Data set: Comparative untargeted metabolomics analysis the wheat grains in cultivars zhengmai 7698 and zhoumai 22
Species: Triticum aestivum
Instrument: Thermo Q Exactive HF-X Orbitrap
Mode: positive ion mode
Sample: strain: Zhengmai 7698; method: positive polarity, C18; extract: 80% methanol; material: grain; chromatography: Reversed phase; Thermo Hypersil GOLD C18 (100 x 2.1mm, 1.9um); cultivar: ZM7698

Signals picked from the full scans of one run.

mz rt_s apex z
123.044 31 3.7e7 1
262.916 31 1.1e8 1
166.985 31 1.1e8 1
120.980 31 7.4e7 -
163.988 31 6.6e7 -
294.943 31 3.9e7 -
122.975 31 2.9e7 -
149.012 32 2.9e8 1
134.997 32 7.5e7 1
221.129 32 5.7e7 1
116.986 33 3.1e8 1
282.279 33 3.5e7 1
163.977 34 5.4e7 1
127.039 38 4.5e7 -
199.060 43 3.1e7 -
132.958 45 2.9e7 -
132.958 58 3.0e7 -
149.961 62 2.9e7 1
119.019 68 1.7e8 1
218.984 68 8.1e7 1
159.050 68 6.6e7 1
101.009 68 5.9e7 1
132.998 68 4.7e7 1
147.050 68 4.2e7 1
232.999 68 3.9e7 1
105.004 68 3.0e7 -
145.035 69 1.7e8 1
133.035 69 7.8e7 1
127.024 69 3.7e7 1
161.129 70 4.3e7 1
127.123 71 8.4e7 1
147.113 71 5.1e7 1
130.086 71 3.3e7 1
320.866 73 2.8e7 1
290.847 73 3.4e8 1
122.925 73 1.8e8 1
206.886 73 1.1e8 1
458.770 73 9.8e7 1
274.873 73 3.9e7 1
526.757 73 3.5e7 1
374.809 73 3.2e7 1
542.731 74 1.5e8 1
251.031 74 8.3e7 1
465.041 74 4.1e7 1
292.934 74 3.1e7 -
208.973 75 2.6e8 1
236.080 75 5.3e7 -
213.075 75 4.8e7 1
189.160 76 1.0e8 1
378.982 76 4.8e7 1
112.896 76 3.5e7 -
381.079 76 8.7e8 1
175.119 76 4.8e8 1
171.017 76 1.3e8 1
198.124 76 7.9e7 1
222.029 76 7.3e7 1
154.134 76 3.7e7 -
156.077 76 3.4e7 1
187.144 76 2.9e7 -
455.012 76 2.9e7 1
133.061 77 4.5e8 1
134.045 77 7.1e7 1
130.050 77 4.5e7 -
147.076 77 4.2e7 1
475.177 77 4.0e7 1
116.035 77 3.0e7 1
184.073 78 3.8e8 1
309.058 78 4.3e7 1
104.107 78 5.7e8 1
296.066 78 2.3e8 1
120.066 78 3.4e7 -
258.110 79 1.0e9 1
221.042 79 5.0e7 1
148.060 80 4.1e8 1
133.061 80 2.4e8 -
221.186 80 1.3e8 1
222.020 80 1.2e8 1
184.064 80 2.4e8 1
118.086 80 1.5e10 -
156.042 80 2.1e8 1
273.121 81 7.9e7 1
257.147 81 4.0e7 1
140.068 81 4.6e7 -
352.244 81 3.6e7 1
118.086 81 1.8e10 1
119.084 81 7.3e7 1
455.116 81 6.4e7 1
235.165 82 1.1e9 1
652.229 82 8.7e7 1
132.102 82 4.7e7 -
118.086 82 1.4e10 1
490.176 82 3.9e7 1
159.051 82 3.6e7 -
116.071 83 4.9e7 -
543.132 83 6.6e8 1
381.079 83 4.5e8 1
705.185 83 1.1e8 1
363.069 83 7.5e7 1
665.169 83 5.5e7 1
637.230 83 3.7e7 1
